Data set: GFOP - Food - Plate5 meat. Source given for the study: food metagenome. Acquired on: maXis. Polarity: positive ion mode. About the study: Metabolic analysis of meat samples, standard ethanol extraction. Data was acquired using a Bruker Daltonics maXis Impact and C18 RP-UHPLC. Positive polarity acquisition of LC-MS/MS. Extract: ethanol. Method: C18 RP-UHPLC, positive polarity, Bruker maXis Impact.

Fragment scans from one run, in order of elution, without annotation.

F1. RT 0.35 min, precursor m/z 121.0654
productMz <- c(105.0452, 95.0500, 91.0550, 77.0403, 103.0542, 80.0509, 94.0407, 78.0450, 121.0644, 102.0487, 96.0498, 106.0479, 65.0417, 93.0693)
h <- c(999, 397, 389, 384, 322, 153, 135, 118, 92, 75, 59, 56, 56, 42)

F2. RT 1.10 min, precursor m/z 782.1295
productMz <- c(144.0811, 161.1071, 622.0278, 145.0835)
h <- c(999, 263, 228, 156)

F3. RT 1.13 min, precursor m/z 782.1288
productMz <- c(144.0807, 161.1078, 622.0286, 145.0841)
h <- c(999, 218, 211, 134)

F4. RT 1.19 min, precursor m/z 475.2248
productMz <- c(144.0818, 161.1078, 145.0843, 144.0526)
h <- c(999, 270, 191, 54)

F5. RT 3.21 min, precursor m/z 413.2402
productMz <- c(157.0971, 185.0927, 86.0972, 211.1422, 183.1498, 158.1031, 70.0664, 116.0699, 129.1005, 110.0704, 229.1541, 155.0804, 186.0957, 298.1747, 299.1827)
h <- c(999, 644, 168, 162, 127, 123, 120, 115, 86, 83, 83, 75, 74, 61, 56)

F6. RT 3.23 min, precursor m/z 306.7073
productMz <- c(129.1030, 186.1239, 84.0819, 285.1910, 116.0715, 267.1825, 72.0831, 210.1612, 183.1493, 237.1583, 185.1653, 256.1633, 141.1004, 130.1055, 169.0964, 181.1320, 70.0667, 227.1370, 152.1427, 86.0993, 168.1110)
h <- c(999, 560, 226, 211, 207, 110, 107, 92, 87, 82, 72, 71, 67, 63, 63, 61, 52, 50, 47, 42, 41)

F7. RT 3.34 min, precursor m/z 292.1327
productMz <- c(121.0645, 172.0768, 93.0724, 146.0075, 103.0531, 114.0355, 128.0395, 173.0828, 91.0559, 122.0664, 86.0971)
h <- c(999, 629, 148, 89, 82, 69, 60, 55, 53, 53, 49)

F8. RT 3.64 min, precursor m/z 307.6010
productMz <- c(120.0805, 146.0105, 114.0383, 162.0208, 149.0107, 233.0590, 166.0860, 142.0298, 130.0493, 206.0631, 217.0577, 131.0462, 147.0142, 121.0863, 76.0233, 103.0545, 128.0328, 157.0078, 135.0276, 291.0621, 99.0150, 97.0111)
h <- c(999, 352, 186, 110, 93, 90, 85, 81, 78, 77, 73, 71, 64, 62, 61, 54, 54, 52, 49, 49, 48, 47)

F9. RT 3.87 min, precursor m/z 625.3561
productMz <- c(622.0286, 623.0311, 540.0062, 477.9913, 558.0150)
h <- c(999, 252, 110, 42, 41)

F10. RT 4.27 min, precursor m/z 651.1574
productMz <- c(271.0600, 272.0638, 129.1026, 337.1075, 130.0887)
h <- c(999, 185, 111, 81, 48)

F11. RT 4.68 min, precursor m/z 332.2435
productMz <- c(149.0602, 85.0299, 332.2436, 145.0486, 105.0332, 150.0641, 255.1583, 144.0988, 256.1595, 149.0143, 135.1204)
h <- c(999, 462, 324, 167, 137, 121, 112, 101, 65, 57, 52)

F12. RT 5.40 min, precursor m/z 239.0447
productMz <- c(178.1220, 179.1278, 148.0755, 136.1115, 119.0845, 137.0972, 109.0633, 150.1282)
h <- c(999, 188, 175, 174, 68, 61, 57, 41)

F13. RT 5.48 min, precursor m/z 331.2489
productMz <- c(149.0600, 105.0333, 150.0635, 131.0012, 149.0140, 116.9880, 191.0195)
h <- c(999, 363, 145, 60, 50, 46, 46)

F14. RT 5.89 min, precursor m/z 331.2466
productMz <- c(149.0603, 105.0334, 150.0644, 149.0116, 167.0227, 177.0063, 277.2199, 295.2253)
h <- c(999, 282, 134, 92, 61, 61, 56, 52)

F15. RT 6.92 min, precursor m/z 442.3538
productMz <- c(442.3531, 85.0302, 145.0494, 144.1024, 347.2108)
h <- c(999, 375, 145, 88, 44)

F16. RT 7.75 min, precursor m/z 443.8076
productMz <- c(133.0861, 89.0606, 421.2585, 177.1119, 337.2062, 277.0965, 339.2205, 333.1902, 144.0763, 441.3751, 437.2354, 377.2180, 251.0816, 85.1021, 357.2286, 102.0673, 233.0712, 85.0275, 441.2918, 321.2048, 289.1614, 419.2444)
h <- c(999, 752, 551, 521, 444, 377, 375, 327, 289, 289, 268, 260, 251, 241, 226, 205, 203, 197, 188, 180, 172, 159)

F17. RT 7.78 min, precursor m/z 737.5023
productMz <- c(737.5023, 184.0739, 133.0862, 734.5509)
h <- c(999, 10, 6, 6)

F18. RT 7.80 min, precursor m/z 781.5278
productMz <- c(781.5275, 184.0738, 389.3067, 387.2936, 185.0786, 146.9826, 133.0869)
h <- c(999, 386, 46, 26, 20, 18, 16)

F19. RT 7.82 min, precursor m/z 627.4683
productMz <- c(133.0865, 89.0611, 177.1133, 624.0342, 169.1963, 85.1026, 213.2196, 301.2765, 117.0908, 134.0894, 221.1393, 624.4008, 257.2459, 583.4424, 87.0453, 113.1334, 71.0871, 99.1176)
h <- c(999, 644, 514, 223, 149, 107, 85, 83, 82, 80, 74, 69, 67, 66, 56, 50, 46, 44)

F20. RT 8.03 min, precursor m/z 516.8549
productMz <- c(133.0873, 177.1122, 144.0782, 333.1900, 89.0603, 377.2118, 221.1349, 331.1739, 184.0719, 339.2168, 183.2090, 188.1093, 421.2441, 124.0844)
h <- c(999, 647, 498, 450, 436, 330, 287, 213, 211, 185, 183, 171, 165, 159)

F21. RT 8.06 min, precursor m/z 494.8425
productMz <- c(133.0848, 177.1135, 89.0615, 333.1844, 478.3334, 221.1380, 144.0788, 377.2153, 140.0694, 184.0741, 421.2424, 102.0677, 399.2689)
h <- c(999, 396, 287, 254, 198, 190, 175, 158, 151, 144, 142, 133, 108)

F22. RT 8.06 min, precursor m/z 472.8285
productMz <- c(133.0858, 177.1125, 89.0610, 377.2142, 333.1919, 166.0893, 144.0789, 419.2219, 450.2897, 289.1609, 124.0797, 221.1392, 421.2477, 437.2382, 443.2963, 199.0954, 178.1164, 375.2115, 463.2484, 97.1026)
h <- c(999, 618, 434, 331, 307, 283, 281, 267, 217, 214, 190, 148, 148, 137, 117, 113, 110, 105, 105, 103)

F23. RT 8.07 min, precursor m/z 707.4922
productMz <- c(707.4922, 184.0729, 177.1077, 704.5311, 133.0873)
h <- c(999, 84, 10, 9, 8)

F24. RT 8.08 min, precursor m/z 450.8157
productMz <- c(133.0870, 89.0605, 177.1121, 377.2191, 428.2746, 144.0777, 277.0952, 333.1868, 166.0890, 334.1956, 437.2361, 428.7685, 289.1666, 207.0515, 221.1383, 251.0781, 399.2730, 337.2092)
h <- c(999, 720, 564, 473, 440, 312, 297, 253, 247, 228, 211, 201, 164, 162, 161, 150, 139, 131)

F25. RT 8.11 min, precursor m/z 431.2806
productMz <- c(85.0298, 431.2788, 428.3728, 429.3768, 428.2704, 428.7726, 144.1016, 369.3009, 429.2775, 370.3035, 133.0845, 277.0958, 311.2947, 251.0754, 89.0610, 207.0557, 233.0704, 86.0343, 267.2680, 163.0272, 406.7588, 406.2528)
h <- c(999, 923, 918, 468, 451, 424, 196, 190, 162, 120, 98, 91, 88, 86, 80, 79, 76, 69, 64, 59, 58, 51)

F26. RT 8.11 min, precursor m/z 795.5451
productMz <- c(795.5441, 184.0735, 792.5941, 133.0856, 793.5986)
h <- c(999, 61, 12, 9, 5)

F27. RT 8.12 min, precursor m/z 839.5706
productMz <- c(839.5707, 133.0853, 184.0730, 89.0616, 835.6149, 836.6169, 177.1130, 216.1244, 134.0876, 782.5800, 651.5385)
h <- c(999, 25, 15, 14, 12, 9, 7, 7, 6, 5, 5)

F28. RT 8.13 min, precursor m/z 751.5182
productMz <- c(751.5179, 184.0736, 133.0869, 361.2751)
h <- c(999, 8, 7, 6)

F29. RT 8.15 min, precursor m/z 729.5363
productMz <- c(184.0730, 133.0862, 89.0609, 377.2672, 177.1134, 726.4717, 183.2106, 685.5151, 85.1030, 589.5525, 134.0885, 663.4625, 378.2683, 227.2385, 315.2917, 221.1378, 664.4706, 337.2702, 362.2352, 127.1482, 178.1168, 117.0915)
h <- c(999, 735, 427, 416, 355, 140, 122, 91, 90, 84, 61, 61, 59, 55, 52, 50, 47, 46, 46, 45, 43, 42)

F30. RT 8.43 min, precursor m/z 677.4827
productMz <- c(677.4816, 184.0728)
h <- c(999, 30)
